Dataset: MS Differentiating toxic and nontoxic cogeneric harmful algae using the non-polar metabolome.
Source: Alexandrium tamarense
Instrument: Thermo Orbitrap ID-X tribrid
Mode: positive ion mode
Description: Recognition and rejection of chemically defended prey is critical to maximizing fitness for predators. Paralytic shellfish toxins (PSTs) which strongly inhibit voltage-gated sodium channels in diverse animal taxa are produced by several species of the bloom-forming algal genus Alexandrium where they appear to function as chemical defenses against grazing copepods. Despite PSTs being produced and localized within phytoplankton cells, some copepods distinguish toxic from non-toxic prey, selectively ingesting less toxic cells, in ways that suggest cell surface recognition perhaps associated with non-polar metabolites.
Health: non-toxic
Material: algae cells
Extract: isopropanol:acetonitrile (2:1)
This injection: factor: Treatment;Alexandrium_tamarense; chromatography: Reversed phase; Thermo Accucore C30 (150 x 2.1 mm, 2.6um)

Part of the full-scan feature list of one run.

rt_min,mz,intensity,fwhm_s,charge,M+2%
2.09,614.426,6.4e5,7,1,-
2.09,837.440,5.3e5,5,1,-
2.09,562.402,5.2e5,3,-,-
2.10,702.479,2.0e6,3,1,-
2.10,436.363,9.2e5,3,-,-
2.10,517.371,8.9e5,3,-,-
2.10,671.272,8.1e5,3,1,-
2.10,413.287,6.9e5,3,-,-
2.10,373.253,6.7e5,3,1,-
2.10,682.215,5.9e5,3,1,-
2.10,561.397,5.8e5,4,-,-
2.10,682.453,5.5e5,7,1,-
2.10,738.479,4.9e5,4,-,-
2.10,587.321,4.4e5,2,-,-
2.10,624.411,4.3e5,3,-,-
2.10,589.319,3.8e5,3,-,-
2.11,641.188,3.4e6,4,1,14
2.11,701.246,3.4e6,3,1,13
2.11,752.494,2.0e6,3,1,12
2.11,604.406,1.8e6,3,1,-
2.11,820.557,1.6e6,4,-,-
2.11,616.406,1.5e6,6,1,-
2.11,920.588,1.2e6,5,-,-
2.11,960.553,1.2e6,8,1,23
2.11,532.384,1.1e6,3,1,-
2.11,663.170,6.4e5,3,1,-
2.11,655.204,6.2e5,4,1,-
2.11,540.447,6.1e5,3,-,-
2.11,1298.395,4.8e5,2,1,57
2.11,895.561,4.6e5,23,-,-
2.11,478.410,4.0e5,2,-,-
2.12,600.411,2.1e6,3,1,-
2.12,473.345,1.4e6,3,-,-
2.12,496.421,1.0e6,3,1,-
2.12,792.526,9.7e5,3,-,-
2.12,616.442,7.6e5,6,-,-
2.12,640.180,7.0e5,3,-,-
2.12,726.479,6.9e5,9,-,-
2.12,814.474,5.8e5,4,1,-
2.12,860.516,5.3e5,9,-,-
2.12,760.536,4.7e5,2,-,-
2.12,886.567,4.3e5,4,1,-
2.12,1219.783,3.9e5,3,-,-
2.12,944.558,3.9e5,7,-,-
2.13,429.319,1.5e6,4,1,-
2.13,452.395,1.2e6,3,1,-
2.13,399.377,1.1e6,3,1,-
2.13,407.337,8.2e5,3,-,-
2.13,774.515,6.9e5,3,1,-
2.13,701.282,4.8e5,3,-,-
2.14,652.442,1.7e6,4,1,-
2.14,696.468,1.6e6,4,1,-
2.14,408.368,1.6e6,3,1,-
2.14,696.447,1.4e6,6,1,-
2.14,618.380,1.3e6,3,1,-
2.14,364.306,1.1e6,3,-,-
2.14,698.484,1.1e6,6,1,-
2.14,632.395,5.5e5,3,1,-
2.14,327.232,5.2e5,3,-,-
2.14,900.583,4.2e5,3,1,-
2.14,596.416,3.6e6,3,1,-
2.14,363.311,2.8e6,3,1,-
2.14,385.292,1.2e6,3,-,-
2.14,548.301,1.1e6,3,1,-
2.14,523.795,1.1e6,3,2,-
2.14,576.332,1.1e6,3,1,-
2.14,531.274,1.0e6,3,1,-
2.14,336.326,7.3e5,4,-,-
2.14,474.778,7.3e5,4,-,-
2.14,662.424,6.0e5,2,-,-
2.14,922.667,4.8e5,3,1,-
2.14,341.266,3.9e5,3,-,-
2.15,653.345,3.4e6,3,1,-
2.15,319.284,2.9e6,3,1,-
2.15,336.311,2.2e6,3,1,-
2.15,544.384,1.7e6,3,1,-
2.15,834.615,1.5e6,3,1,-
2.15,364.342,1.4e6,3,-,-
2.15,473.779,1.4e6,3,2,-
2.15,634.453,1.2e6,3,1,-
2.15,878.641,8.7e5,3,1,-
2.15,590.351,8.2e5,4,-,-
2.15,852.477,7.7e5,3,1,-
2.15,524.794,7.6e5,3,2,-
2.15,870.572,7.4e5,6,-,-
2.15,866.529,7.2e5,6,1,-
2.15,367.263,5.6e5,3,-,-
2.15,960.532,5.4e5,4,1,-
2.15,678.458,4.2e5,4,-,-
2.16,654.458,3.3e6,3,1,-
2.16,718.468,3.1e6,3,1,11
2.16,530.803,2.6e6,3,2,-
2.16,480.787,2.4e6,4,2,-
2.16,481.786,2.4e6,3,2,-
2.16,531.802,2.2e6,3,2,-
2.16,732.484,2.0e6,3,1,15
2.16,1278.745,1.5e6,2,1,54
2.16,978.542,1.0e6,7,1,-
2.16,755.521,9.9e5,3,1,-
2.16,778.489,8.4e5,3,1,-
2.16,1283.701,6.8e5,3,1,-
2.16,630.379,6.1e5,3,1,-
2.16,964.561,6.1e5,2,-,-
2.16,748.500,5.2e5,4,1,-
2.17,487.795,3.7e6,4,2,-
2.17,488.794,3.2e6,3,2,-
2.17,537.811,3.1e6,3,2,-
2.17,790.589,2.0e6,3,1,-
2.17,352.321,1.6e6,3,1,-
2.17,312.362,1.3e6,3,-,-
2.17,968.555,1.1e6,8,1,-
2.17,692.473,9.4e5,3,1,-
2.17,868.524,9.0e5,7,1,-
2.17,675.401,8.6e5,3,-,-
2.17,859.449,7.0e5,3,-,-
2.17,535.321,6.7e5,3,1,-
2.17,1220.767,5.4e5,2,1,-
2.17,275.258,5.2e5,3,-,-
2.17,313.366,4.7e5,2,-,-
2.17,1242.748,4.6e5,3,1,-
2.17,758.520,4.5e5,6,-,-
2.17,664.361,4.2e5,3,-,-
2.18,637.305,3.5e6,3,1,-
2.18,746.563,2.6e6,3,1,-
2.18,628.442,1.3e6,4,1,-
2.18,882.524,6.4e5,3,1,37
2.18,622.384,5.5e5,3,2,-
2.18,659.287,4.1e5,4,-,-
2.18,598.453,3.8e5,3,-,-
2.19,702.536,3.3e6,3,1,-
2.19,546.400,2.3e6,3,1,-
2.19,656.452,2.0e6,3,1,-
2.19,836.552,1.8e6,7,1,11
2.19,420.332,1.5e6,3,1,-
2.19,880.578,1.4e6,10,-,-
2.19,573.367,1.2e6,2,2,-
2.19,510.364,1.2e6,3,-,-
2.19,792.505,1.0e6,4,1,-
2.19,823.460,9.8e5,7,-,-
2.19,572.368,9.4e5,3,2,-
2.19,644.437,7.1e5,3,1,-
2.19,530.405,6.9e5,3,-,-
2.19,708.468,5.1e5,7,1,-
2.19,834.500,4.3e5,6,-,-
2.19,554.426,4.0e5,2,-,-
2.20,818.542,3.5e6,10,1,-
2.20,878.563,1.9e6,13,1,-
2.20,609.198,1.7e6,4,1,19
2.20,353.389,1.1e6,3,1,-
2.20,928.563,9.3e5,6,1,-
2.20,894.558,7.1e5,14,-,-
2.20,861.556,6.6e5,8,-,-
2.20,762.515,6.1e5,4,1,-
2.20,946.553,6.0e5,4,1,-
2.20,674.463,5.7e5,3,-,-
2.20,740.495,5.6e5,8,-,-
2.20,929.526,5.4e5,5,1,-
2.20,448.363,5.1e5,3,-,-
2.20,663.466,4.5e5,4,-,-
2.20,805.034,4.1e5,4,-,-
2.20,782.519,4.1e5,6,2,-
2.20,1218.392,3.8e5,3,-,-
2.21,918.573,3.1e6,8,1,-
2.21,862.568,2.5e6,12,1,-
2.21,669.256,1.7e6,3,1,-
2.21,523.374,1.6e6,3,1,-
2.21,967.503,1.5e6,3,1,-
2.21,792.526,1.4e6,3,1,41
2.21,788.531,1.1e6,3,1,-
2.21,742.510,7.9e5,4,1,-
2.21,932.589,6.2e5,10,-,-
2.21,640.204,6.0e5,4,-,-
2.21,950.599,6.0e5,9,1,-
2.21,778.510,5.6e5,11,-,-
2.21,856.533,5.5e5,6,-,-
2.21,619.439,5.2e5,3,-,-
2.21,850.568,5.2e5,15,-,-
2.21,876.547,5.2e5,13,-,-
2.21,912.568,5.1e5,6,1,-
2.21,835.576,4.7e5,10,-,-
2.21,623.178,4.5e5,3,-,-
2.21,510.400,4.4e5,2,-,-
2.21,665.500,4.1e5,3,2,-
2.21,822.536,3.9e5,8,-,-
2.21,833.561,3.8e5,16,-,-
2.22,369.384,3.4e6,3,1,-
2.22,969.518,1.3e6,5,1,-
2.22,985.513,1.3e6,6,-,-
2.22,575.413,6.7e5,4,-,-
2.22,922.594,4.6e5,6,1,-
2.22,916.556,4.1e5,9,1,-
2.23,788.567,9.6e5,3,1,-
2.23,348.203,7.9e5,3,-,-
2.23,844.557,7.6e5,4,-,-
2.23,355.368,5.2e5,3,-,-
2.23,766.510,3.9e5,10,-,-
2.24,666.458,2.3e6,4,1,-
2.24,880.578,1.6e6,7,1,66
2.24,896.573,1.1e6,14,1,-
2.24,805.448,9.8e5,2,-,-
2.24,794.503,6.9e5,4,-,-
2.24,896.625,5.6e5,3,-,-
2.25,800.493,2.4e6,2,-,-
2.25,519.409,2.2e6,3,-,-
2.25,694.489,2.0e6,3,1,-
2.25,821.445,1.9e6,4,1,-
2.25,772.521,1.7e6,3,1,-
2.25,736.500,1.7e6,3,1,-
2.25,936.583,1.4e6,8,1,-
2.25,914.599,1.3e6,6,1,25
2.25,848.588,1.2e6,2,-,-
2.25,531.387,9.6e5,3,1,-
2.25,860.552,9.4e5,14,-,-
2.25,615.405,8.7e5,7,-,-
2.25,764.531,7.2e5,8,-,-
2.25,936.683,7.1e5,2,1,-
2.25,738.515,6.7e5,4,1,-
2.25,986.517,6.6e5,6,-,-
2.25,934.604,6.5e5,9,1,-
2.25,845.524,5.7e5,4,1,-
2.25,510.436,5.6e5,3,-,-
2.25,804.529,5.2e5,7,-,-
2.25,933.592,4.8e5,9,-,-
2.25,894.594,4.7e5,13,-,-
2.25,656.494,4.5e5,2,-,-
2.25,910.589,4.1e5,14,1,-
2.25,864.514,3.9e5,3,-,-
2.25,694.521,3.9e5,3,2,-
2.25,868.557,3.7e6,3,1,-
2.25,803.434,3.2e6,3,1,-
2.25,554.176,3.2e6,3,1,21
2.25,487.361,2.3e6,3,1,-
2.25,736.479,1.6e6,4,1,-
2.25,371.101,1.5e6,3,-,-
2.25,765.458,1.4e6,5,-,-
2.25,582.207,1.2e6,3,1,-
2.25,781.452,1.0e6,3,1,-
2.25,800.531,9.8e5,8,-,-
2.25,866.599,9.2e5,7,1,-
2.25,901.564,9.0e5,7,-,-
2.25,832.557,6.3e5,15,-,-
2.25,999.528,5.4e5,8,-,-
2.25,465.441,5.4e5,3,-,-
2.25,864.562,5.1e5,6,-,-
2.25,892.579,4.7e5,10,1,-
2.25,862.602,4.6e5,3,-,-
2.26,443.334,1.4e6,3,1,-
2.26,770.542,1.4e6,3,1,-
2.26,892.657,1.1e6,3,1,-
2.26,892.555,9.1e5,5,1,21
2.26,691.467,4.9e5,3,-,-
2.27,636.447,3.1e6,3,1,-
2.27,804.605,2.4e6,3,1,-
2.27,848.631,1.4e6,3,1,-
2.27,422.384,1.3e6,3,-,-
2.27,466.410,7.2e5,3,-,-
2.27,909.533,6.9e5,3,1,-
2.27,421.352,6.5e5,3,-,-
2.27,723.542,6.2e5,2,2,-
2.27,832.536,6.1e5,6,1,-
2.27,696.505,5.7e5,3,-,-
2.27,928.545,5.1e5,14,1,-
2.27,669.454,5.1e5,3,2,-
2.27,782.484,4.6e5,6,1,-
2.27,718.489,4.4e5,3,1,-
2.27,612.468,4.1e5,3,-,-
2.27,732.505,3.8e5,4,-,-
2.28,394.353,3.7e6,3,1,-
2.28,682.489,3.2e6,4,1,-
2.28,377.326,2.3e6,3,1,-
2.28,900.561,1.5e6,8,-,-
2.28,783.552,1.4e6,3,1,-
2.28,385.379,7.5e5,4,-,-
2.28,399.308,7.5e5,4,-,-
2.28,625.428,5.9e5,4,2,-
2.28,766.461,5.6e5,5,-,-
2.28,618.421,5.6e5,4,-,-
2.28,787.555,5.4e5,3,-,-
2.28,647.441,5.0e5,4,2,-
2.28,568.442,4.3e5,3,-,-
2.28,634.408,4.0e5,4,-,-
2.28,856.534,3.8e5,9,-,-
2.29,760.578,2.6e6,4,1,11
2.29,487.795,1.1e6,4,2,-
2.29,603.415,8.2e5,4,2,-
2.29,378.358,7.9e5,3,-,-
2.29,765.534,5.1e5,8,-,-
2.29,847.540,4.7e5,6,-,-
2.29,528.862,4.4e5,4,-,-
2.29,289.216,4.2e5,2,-,-
2.29,830.541,3.9e5,2,-,-
2.29,786.536,3.8e5,4,1,-
2.30,333.300,1.6e6,3,-,-
2.30,350.326,1.6e6,3,1,-
2.30,407.436,1.3e6,4,1,-
2.30,998.524,7.4e5,8,-,-
2.30,581.401,6.8e5,3,2,-
2.30,402.300,5.5e5,2,-,-
2.30,173.449,5.0e5,4,-,-
2.30,684.468,4.5e5,7,1,-
2.30,355.282,4.1e5,3,-,-
2.30,809.560,4.0e5,6,-,-
2.31,716.552,3.6e6,3,1,-
2.31,1008.589,3.4e6,5,1,17
2.31,494.803,2.5e6,3,2,-
2.31,495.802,2.1e6,3,2,-
2.31,990.579,2.0e6,4,1,-
2.31,767.473,1.8e6,4,1,-
2.31,602.427,1.1e6,4,1,-
2.31,586.384,1.1e6,3,2,-
2.31,742.421,7.5e5,4,1,-
2.31,605.420,6.2e5,5,-,-
2.31,784.500,5.7e5,5,1,-
2.31,531.274,5.6e5,3,-,-
2.31,916.594,4.6e5,4,1,-
2.31,630.458,4.4e5,4,-,-
2.31,995.534,4.0e5,6,1,-
2.31,929.618,4.0e5,3,-,-
2.32,501.811,3.8e6,3,2,-
2.32,502.810,3.0e6,3,2,-
2.32,620.393,2.8e6,3,1,24
2.32,784.469,2.6e6,3,1,-
2.32,992.594,2.3e6,6,1,19
2.32,540.387,2.3e6,3,1,-
2.32,823.461,2.2e6,5,1,-
2.32,714.390,2.1e6,3,1,-
2.32,878.599,1.5e6,14,1,-
2.32,790.547,1.2e6,3,1,-
2.32,587.383,1.2e6,3,2,-
2.32,846.537,1.1e6,6,-,-
2.32,710.484,1.1e6,4,1,-
2.32,387.311,1.0e6,3,-,-
2.32,677.481,9.8e5,2,-,-
2.32,783.468,8.7e5,4,-,-
2.32,422.348,8.1e5,2,-,-
2.32,830.542,7.6e5,3,-,-
2.32,559.388,7.5e5,3,2,-
2.32,697.363,6.9e5,3,1,-
2.32,537.375,6.9e5,3,2,-
2.32,822.573,6.5e5,14,-,-
2.32,816.562,6.0e5,4,-,-
2.32,1013.545,5.9e5,6,1,-
2.32,834.552,5.7e5,5,1,-
2.32,801.534,5.4e5,8,-,-
2.32,940.570,5.3e5,6,1,-
2.32,599.410,5.0e5,8,-,-
2.32,603.405,4.7e5,9,-,-
2.32,289.274,4.2e5,2,-,-
2.32,606.424,4.1e5,3,-,-
2.32,500.395,4.0e5,5,-,-
2.32,794.518,3.8e5,3,-,-
2.32,850.547,3.8e5,3,-,-
2.33,882.525,2.3e6,5,1,14
2.33,427.303,1.8e6,3,1,-
2.33,838.547,1.6e6,3,1,31
2.33,997.550,7.6e5,5,1,-
2.33,834.573,7.4e5,11,-,-
2.33,908.625,6.8e5,3,1,-
2.33,834.456,6.4e5,8,-,-
2.33,876.583,6.3e5,12,-,-
2.33,873.592,5.2e5,3,-,-
2.33,864.620,4.8e5,6,1,-
2.33,826.545,4.5e5,4,-,-
2.34,802.547,2.9e6,7,1,-
2.34,898.604,1.7e6,3,-,-
2.34,629.347,1.4e6,3,1,-
2.34,633.455,8.5e5,3,1,-
2.34,968.665,6.1e5,4,-,-
2.34,515.362,3.8e5,4,-,-
2.35,860.588,2.1e6,12,1,-
2.35,734.521,1.6e6,3,-,-
2.35,589.429,1.5e6,3,1,-
2.35,942.630,1.4e6,4,1,15
2.35,776.531,1.3e6,4,1,24
2.35,806.569,8.4e5,8,-,-
2.35,852.562,4.3e5,10,1,-
2.35,356.295,4.1e5,2,-,-
2.35,586.431,3.8e5,3,-,-
2.36,545.403,1.6e6,4,1,-
2.36,706.489,1.5e6,4,1,-
2.36,400.426,1.0e6,3,1,-
2.36,354.337,7.1e5,8,-,-
2.36,950.699,6.4e5,3,1,-
2.36,728.510,6.2e5,3,1,-
2.36,849.476,5.6e5,8,-,-
2.36,898.563,5.2e5,3,-,-
2.36,594.401,3.8e5,6,-,-
2.36,336.326,3.8e5,4,-,-
2.37,896.556,3.2e6,7,-,-
2.37,966.703,1.4e6,3,1,-
2.37,906.673,8.4e5,3,1,-
2.37,414.442,8.1e5,3,-,-
2.37,880.613,7.8e5,6,1,-
2.37,832.592,7.0e5,3,-,-
2.37,862.604,2.4e6,6,1,-
2.37,776.510,1.2e6,4,1,-
2.37,431.384,1.1e6,6,1,-
2.37,836.586,6.4e5,3,1,-
2.37,980.719,6.4e5,2,-,-
2.37,524.452,5.0e5,2,-,-
